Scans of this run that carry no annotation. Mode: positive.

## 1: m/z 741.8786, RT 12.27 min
129.990 33.86, 158.966 20.89, 200.952 52.20, 226.954 74.37
264.934 21.84, 265.962 100.00, 310.004 22.79, 336.931 25.95
362.927 26.27, 404.909 34.50

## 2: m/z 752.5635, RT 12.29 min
133.106 52.73, 158.965 73.24, 164.008 76.37, 179.064 55.91
515.905 55.91, 709.389 72.46, 709.527 100.00, 712.382 69.29
750.551 96.83, 752.571 88.18

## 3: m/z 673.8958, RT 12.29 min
129.990 23.11, 135.002 22.71, 158.974 23.90, 200.956 100.00
226.953 64.94, 265.965 66.55, 270.002 23.11, 336.928 55.76
362.937 36.65, 404.913 55.76

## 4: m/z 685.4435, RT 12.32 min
158.969 36.60, 226.951 74.41, 258.914 34.77, 265.966 34.16
295.150 32.32, 368.903 32.32, 378.165 39.62, 393.015 39.62
430.923 31.71, 685.440 100.00

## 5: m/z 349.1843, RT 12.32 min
135.002 18.12, 165.094 12.89, 181.040 13.59, 292.163 16.38
349.188 100.00

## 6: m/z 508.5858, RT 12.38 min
129.994 9.38, 135.003 6.33, 158.973 16.30, 226.954 5.86
270.320 7.97, 441.301 5.98, 464.528 7.74, 465.655 6.33
482.467 8.09, 508.585 100.00

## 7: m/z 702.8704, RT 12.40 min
158.963 22.05, 200.952 6.15, 226.954 100.00, 227.965 9.08
265.968 5.96, 294.940 22.71, 318.215 5.96, 339.298 9.56
362.933 20.25, 430.914 8.80

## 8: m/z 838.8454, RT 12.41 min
226.952 62.21, 294.941 24.06, 362.930 44.48, 430.919 100.00
431.918 33.86, 498.908 17.47, 566.893 13.44, 768.599 21.64
769.597 10.89, 836.552 11.69

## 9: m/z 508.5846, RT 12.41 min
128.053 5.86, 129.986 4.58, 158.965 7.42, 172.117 4.85
248.953 5.58, 270.316 8.61, 284.297 5.13, 443.360 4.67
464.529 5.40, 508.582 100.00

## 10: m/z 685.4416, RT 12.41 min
150.127 15.88, 158.971 17.55, 226.952 62.40, 227.962 19.78
336.922 16.43, 430.940 20.34, 462.876 16.43, 531.063 20.62
682.761 21.73, 685.441 100.00

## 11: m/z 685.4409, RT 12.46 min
226.952 43.48, 342.001 27.83, 366.920 30.44, 401.240 26.10
411.195 30.00, 450.340 26.95, 617.518 27.83, 642.418 28.69
683.442 30.44, 685.440 100.00

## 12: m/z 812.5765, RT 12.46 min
150.129 100.00, 184.076 23.63, 208.002 24.27, 226.955 23.63
336.929 26.17, 362.930 23.00, 401.946 29.13, 404.914 22.79
430.920 22.16, 472.906 20.89

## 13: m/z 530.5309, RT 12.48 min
111.105 28.52, 158.966 23.56, 193.086 18.59, 200.955 18.59
226.955 55.76, 326.214 19.84, 329.161 23.14, 385.878 26.86
528.521 19.84, 530.532 100.00

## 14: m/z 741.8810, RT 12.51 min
129.988 34.28, 158.967 41.31, 184.074 57.28, 226.954 94.38
265.963 100.00, 336.931 64.79, 362.935 65.72, 381.293 46.95
401.937 42.72, 670.614 86.38

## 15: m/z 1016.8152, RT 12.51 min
226.954 100.00, 270.984 39.14, 362.935 62.74, 508.546 41.63
509.600 40.38, 542.925 41.63, 588.384 35.40, 744.838 37.89
880.884 46.58, 883.963 36.04

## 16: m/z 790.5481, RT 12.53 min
124.093 39.99, 164.011 75.68, 183.086 36.21, 184.074 69.73
226.955 100.00, 265.975 38.38, 362.928 41.09, 605.551 49.73
747.517 51.90, 748.478 40.55

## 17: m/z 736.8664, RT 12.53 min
200.957 23.67, 226.954 83.69, 430.913 23.67, 462.880 26.12
498.898 42.04, 566.895 31.03, 668.535 27.76, 670.608 100.00
671.619 28.98, 704.872 25.32

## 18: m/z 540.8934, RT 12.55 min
128.966 26.54, 135.023 29.61, 152.126 28.86, 197.974 31.54
200.953 100.00, 201.963 26.54, 226.950 23.84, 227.959 32.69
497.316 24.61, 538.593 31.93

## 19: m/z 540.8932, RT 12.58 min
129.989 20.32, 135.004 25.24, 164.141 18.36, 197.980 30.81
200.954 100.00, 226.950 27.54, 254.288 31.15, 255.120 16.72
257.258 20.32, 270.981 19.35

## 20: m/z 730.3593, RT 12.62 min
158.965 22.79, 226.955 31.64, 289.290 28.49, 307.304 28.17
337.275 49.05, 339.298 48.73, 352.903 32.91, 591.529 25.95
686.445 23.41, 730.366 100.00

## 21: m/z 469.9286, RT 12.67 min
129.987 100.00, 197.976 25.63, 200.955 90.77, 226.956 26.66
265.981 37.43, 268.920 25.63, 287.197 26.15, 389.212 29.74
433.227 27.69, 467.552 28.71

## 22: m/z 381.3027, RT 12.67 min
107.967 100.00, 109.103 35.60, 158.981 17.80, 176.066 59.33
323.334 37.28

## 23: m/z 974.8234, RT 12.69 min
226.956 52.88, 430.919 100.00, 498.905 46.44, 566.838 17.61
566.896 71.92, 630.622 31.42, 631.608 17.61, 634.882 36.18
702.874 41.89, 772.527 18.33

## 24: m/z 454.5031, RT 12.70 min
136.008 20.76, 141.962 26.27, 198.216 23.30, 207.146 28.39
258.277 25.42, 259.298 29.66, 271.151 19.91, 307.144 22.46
452.416 22.88, 454.503 100.00

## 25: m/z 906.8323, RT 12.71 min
158.964 22.88, 226.955 42.21, 283.018 15.56, 362.930 62.99
430.916 100.00, 431.919 23.11, 498.904 89.40, 566.893 23.58
702.883 17.46, 710.558 19.81

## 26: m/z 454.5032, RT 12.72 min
158.963 20.39, 200.963 16.53, 226.249 19.29, 226.956 17.91
254.290 25.90, 278.106 15.15, 310.369 15.70, 389.248 14.60
436.485 21.22, 454.505 100.00

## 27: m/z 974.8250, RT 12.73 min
226.953 67.97, 362.930 67.09, 430.917 95.41, 498.912 59.13
566.900 100.00, 630.633 20.73, 631.616 24.39, 634.888 33.84
635.902 21.64, 702.875 26.83

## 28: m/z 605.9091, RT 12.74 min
129.987 32.40, 158.966 27.47, 197.976 32.10, 200.954 100.00
226.954 80.57, 265.967 59.28, 286.304 19.45, 336.938 29.64
415.192 20.37, 452.822 17.29

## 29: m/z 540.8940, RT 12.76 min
132.991 18.33, 135.003 62.01, 158.968 29.32, 197.989 20.67
200.955 100.00, 227.965 19.34, 265.963 54.35, 270.979 41.67
403.060 18.99, 451.273 19.34

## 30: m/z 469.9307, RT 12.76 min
90.975 31.18, 129.989 100.00, 158.968 32.67, 200.953 85.64
209.090 29.20, 226.952 58.40, 244.969 31.18, 319.217 32.67
353.210 31.69, 467.749 32.67

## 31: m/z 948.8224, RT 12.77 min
226.952 71.58, 301.150 42.60, 362.925 43.75, 430.917 51.71
469.930 45.46, 472.908 69.34, 474.944 46.02, 499.894 51.12
540.886 100.00, 608.882 47.73

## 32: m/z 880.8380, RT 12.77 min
226.957 100.00, 430.918 58.11, 470.919 51.32, 472.914 48.17
498.905 63.87, 608.885 61.77, 673.894 81.15, 676.860 48.68
744.863 48.68, 812.527 50.24

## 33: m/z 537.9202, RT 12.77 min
113.137 35.40, 129.989 33.15, 158.964 98.29, 197.979 60.69
200.954 100.00, 254.291 33.72, 265.969 48.88, 298.937 38.77
518.571 40.45, 536.311 48.88

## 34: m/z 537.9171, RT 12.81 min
129.989 48.78, 151.981 22.77, 158.969 61.38, 197.976 42.68
200.954 100.00, 205.046 25.61, 226.950 36.99, 265.966 90.67
336.944 27.64, 469.317 23.99

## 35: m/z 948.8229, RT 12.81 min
158.968 42.50, 226.953 65.28, 401.948 43.12, 404.914 50.29
472.903 55.08, 540.886 62.89, 540.910 58.11, 608.890 100.00
702.881 51.51, 809.577 52.69

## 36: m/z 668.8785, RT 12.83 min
158.965 26.22, 163.136 14.76, 226.955 100.00, 362.921 41.21
395.112 21.12, 430.918 32.06, 498.907 26.98, 566.892 27.73
567.174 15.27, 570.873 19.85

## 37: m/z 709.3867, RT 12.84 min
135.002 30.59, 150.131 44.65, 158.967 46.12, 159.972 32.03
226.954 100.00, 336.940 29.13, 398.085 30.59, 663.473 33.98
664.467 30.10, 709.396 73.78

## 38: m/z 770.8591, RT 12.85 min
158.967 7.20, 184.075 11.74, 226.954 100.00, 294.941 11.11
362.931 67.43, 363.939 8.22, 430.919 38.65, 627.554 9.00
709.523 12.52, 768.596 8.69

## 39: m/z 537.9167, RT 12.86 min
129.986 67.53, 158.968 28.10, 169.042 23.00, 197.978 22.27
200.952 100.00, 226.954 32.84, 265.965 40.50, 281.155 22.63
299.298 26.64, 402.253 28.47

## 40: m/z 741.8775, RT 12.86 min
158.963 57.76, 200.956 47.58, 226.955 72.71, 265.968 95.17
336.928 100.00, 381.303 99.46, 401.942 45.46, 404.921 50.24
469.936 46.00, 683.495 54.00

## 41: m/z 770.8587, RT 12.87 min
158.965 15.23, 184.074 26.61, 226.952 100.00, 294.940 23.27
362.928 68.36, 430.921 38.60, 498.909 14.61, 627.531 7.48
709.524 12.99, 768.597 10.46

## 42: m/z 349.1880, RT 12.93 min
140.097 15.34, 148.006 10.23, 150.977 10.49, 160.965 11.00
279.203 15.60, 291.248 9.97, 308.233 10.23, 346.821 10.49
347.151 12.02, 349.186 100.00

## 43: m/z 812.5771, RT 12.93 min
150.128 100.00, 184.072 21.75, 207.999 41.53, 226.955 48.34
270.979 30.76, 336.928 25.27, 404.914 27.47, 406.958 20.87
469.933 22.85, 474.944 21.97

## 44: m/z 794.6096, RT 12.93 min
135.009 36.91, 164.008 61.33, 184.071 52.39, 226.953 100.00
502.890 38.09, 504.858 36.91, 570.862 65.48, 732.497 38.09
791.600 40.48, 794.616 86.33

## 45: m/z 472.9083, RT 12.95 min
121.066 32.35, 128.143 34.72, 135.004 57.67, 137.061 34.11
195.099 32.93, 200.953 100.00, 283.120 39.99, 411.288 28.83
428.188 32.35, 471.323 28.25

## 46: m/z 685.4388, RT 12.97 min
135.009 24.38, 158.964 24.38, 226.957 100.00, 265.961 24.79
406.909 23.56, 417.938 23.56, 430.913 25.20, 470.901 23.56
629.394 23.96, 685.436 94.24

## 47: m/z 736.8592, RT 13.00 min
107.969 22.22, 226.952 100.00, 243.939 19.79, 265.966 20.14
270.980 24.30, 338.971 22.91, 362.932 49.66, 422.876 26.73
467.121 20.48, 498.913 24.66

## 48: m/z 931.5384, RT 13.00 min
158.965 100.00, 226.952 67.63, 251.169 38.65, 270.979 41.48
286.995 32.40, 289.014 44.31, 362.932 54.54, 472.920 31.81
929.197 61.38, 931.540 90.92

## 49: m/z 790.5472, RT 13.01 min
158.962 41.41, 164.012 58.94, 184.076 71.68, 198.979 23.89
226.955 100.00, 294.943 29.93, 605.547 29.30, 735.539 30.25
747.510 29.93, 790.542 39.82

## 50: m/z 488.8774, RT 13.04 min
90.983 30.76, 158.964 64.60, 200.955 30.25, 216.926 53.32
218.118 28.71, 218.922 33.33, 226.953 100.00, 230.922 28.20
264.170 28.71, 487.338 50.78

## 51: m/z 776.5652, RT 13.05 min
158.969 39.36, 200.955 41.21, 226.956 72.22, 287.241 29.17
370.870 29.17, 773.542 37.50, 773.647 54.15, 774.544 96.29
774.629 52.29, 776.558 100.00

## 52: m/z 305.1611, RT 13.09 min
91.050 29.20, 126.974 28.47, 132.982 37.23, 212.238 89.79
213.247 40.14, 227.118 22.63, 230.103 27.73, 274.989 15.33
290.271 32.13, 305.161 100.00

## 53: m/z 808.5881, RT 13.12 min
184.075 26.00, 200.954 19.95, 208.000 100.00, 226.953 32.18
336.929 40.80, 362.931 15.06, 404.912 15.06, 625.519 26.12
806.574 21.88, 808.583 35.01

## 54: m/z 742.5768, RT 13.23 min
146.984 19.10, 184.076 99.85, 200.958 23.93, 226.955 31.88
288.918 16.77, 336.928 34.72, 538.526 19.93, 683.509 54.00
684.505 21.09, 742.574 100.00

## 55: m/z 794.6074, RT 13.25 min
184.075 68.70, 226.960 22.42, 342.317 16.56, 589.570 21.62
605.547 17.77, 606.556 22.63, 735.533 37.77, 736.533 27.47
737.552 15.55, 794.612 100.00

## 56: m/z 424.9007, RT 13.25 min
186.924 39.92, 188.924 59.13, 214.918 82.18, 220.935 42.26
232.933 100.00, 248.106 34.74, 250.110 38.96, 250.942 91.55
262.254 54.93, 271.839 34.74

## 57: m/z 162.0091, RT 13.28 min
114.926 24.68, 122.954 24.68, 134.012 32.35, 134.099 29.37
135.107 100.00, 145.090 22.97, 147.123 27.66, 149.119 24.26
150.955 26.39, 156.985 31.49

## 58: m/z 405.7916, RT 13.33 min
214.919 34.11, 294.190 26.49, 298.844 25.49, 321.211 27.15
329.948 25.17, 339.221 100.00, 341.224 32.45, 342.905 26.15
357.233 72.51, 359.888 39.06

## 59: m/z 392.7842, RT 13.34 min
282.849 66.65, 297.854 66.65, 308.880 71.09, 321.219 91.11
328.879 62.94, 336.374 61.47, 337.401 68.16, 339.220 100.00
349.234 80.76, 372.269 91.11

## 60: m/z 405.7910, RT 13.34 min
184.073 52.83, 214.919 42.55, 232.934 57.96, 254.168 37.43
320.912 42.55, 321.215 63.09, 326.897 43.07, 339.225 100.00
357.239 46.14, 367.194 54.88

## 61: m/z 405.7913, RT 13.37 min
232.928 30.49, 280.058 28.47, 321.206 100.00, 329.089 30.49
339.221 93.07, 356.227 29.27, 357.233 43.51, 367.204 40.65
375.364 28.86, 383.361 28.86

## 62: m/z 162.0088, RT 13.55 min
92.947 55.66, 106.964 60.50, 107.967 44.36, 118.938 47.58
121.033 44.36, 127.972 42.75, 134.096 67.72, 134.937 44.36
135.105 58.89, 145.074 100.00

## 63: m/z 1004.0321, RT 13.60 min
785.219 54.88, 824.616 39.58, 837.139 38.89, 840.788 31.93
846.968 70.85, 853.160 33.33, 879.903 31.25, 943.195 36.82
944.002 100.00, 945.018 73.63

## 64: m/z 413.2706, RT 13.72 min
294.902 35.89, 312.866 44.36, 314.854 51.61, 316.855 35.89
332.868 61.67, 334.867 43.14, 352.873 43.55, 370.885 100.00
371.886 36.28, 372.895 57.67

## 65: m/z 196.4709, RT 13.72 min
113.941 23.07, 120.923 16.78, 134.941 30.30, 135.944 26.34
138.954 31.01, 139.004 23.07, 156.963 60.60, 174.974 100.00
175.979 25.17, 194.909 17.94

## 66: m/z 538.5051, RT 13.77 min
386.473 28.39, 405.000 27.64, 418.846 36.57, 424.487 27.25
480.486 80.57, 490.011 36.18, 498.494 100.00, 507.500 90.28
508.008 41.24, 510.016 27.64

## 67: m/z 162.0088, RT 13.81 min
116.004 73.14, 124.975 100.00, 134.942 55.57, 135.104 80.57
136.940 53.71, 140.031 52.78, 142.988 70.36, 145.076 54.64
146.091 58.35, 146.100 86.13

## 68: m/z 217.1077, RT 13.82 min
141.053 57.03, 141.972 59.67, 157.969 56.15, 163.960 60.55
173.942 79.83, 182.941 67.53, 191.940 57.91, 194.907 100.00
194.946 67.53, 195.942 58.79

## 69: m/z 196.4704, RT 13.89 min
135.960 14.10, 138.954 31.10, 139.948 18.63, 144.961 13.93
152.953 16.46, 156.964 58.59, 174.974 100.00, 175.972 21.34
192.981 12.84, 193.961 13.75

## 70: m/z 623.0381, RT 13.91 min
168.009 44.88, 290.936 46.24, 442.895 46.95, 449.158 57.13
473.287 43.52, 482.402 57.80, 501.096 46.24, 536.281 42.17
540.011 76.19, 623.041 100.00

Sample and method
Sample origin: Homo sapiens
Mass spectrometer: maXis
Study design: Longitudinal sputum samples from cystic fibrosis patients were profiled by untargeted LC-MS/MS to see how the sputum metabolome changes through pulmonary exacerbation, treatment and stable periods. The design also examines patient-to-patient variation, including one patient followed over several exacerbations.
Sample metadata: extract: ethyl acetate then methanol; material: sputum; clinical group: cystic fibrosis; method: Bruker maXis qTOF, positive mode, LC-MS/MS
Project: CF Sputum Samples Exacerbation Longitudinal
